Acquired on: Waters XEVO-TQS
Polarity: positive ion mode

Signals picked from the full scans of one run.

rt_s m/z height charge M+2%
19 401.708 4.8e6 - -
22 149.912 4.6e6 - -
22 328.998 4.3e6 - -
22 171.226 4.2e6 - -
22 385.131 3.8e6 - -
30 226.846 3.7e6 - -
33 228.062 4.4e6 - -
33 290.019 4.2e6 - -
33 166.233 3.9e6 - -
33 310.117 3.8e6 - -
36 347.944 4.0e6 - -
39 164.889 4.6e6 - -
39 338.151 3.8e6 - -
42 119.894 4.8e6 - -
42 125.910 4.7e6 - -
42 265.057 4.3e6 - -
42 228.126 3.4e6 - -
46 264.865 4.4e6 - -
46 166.873 4.1e6 - -
46 243.359 3.7e6 - -
46 346.536 3.6e6 - -
49 303.588 5.7e6 - -
49 364.201 5.5e6 - -
49 125.846 5.0e6 - -
55 246.816 4.9e6 - -
55 217.117 4.8e6 - -
61 312.485 6.8e6 - -
64 227.038 7.1e6 - -
64 312.549 6.9e6 - -
64 328.870 6.2e6 - -
64 167.001 5.8e6 - -
64 313.317 5.7e6 - -
64 138.967 5.4e6 - -
64 384.683 4.8e6 - -
68 295.204 6.7e6 - -
68 226.974 6.7e6 - -
68 198.812 5.8e6 - -
68 385.067 5.5e6 - -
68 353.832 5.3e6 - -
68 232.927 5.3e6 - -
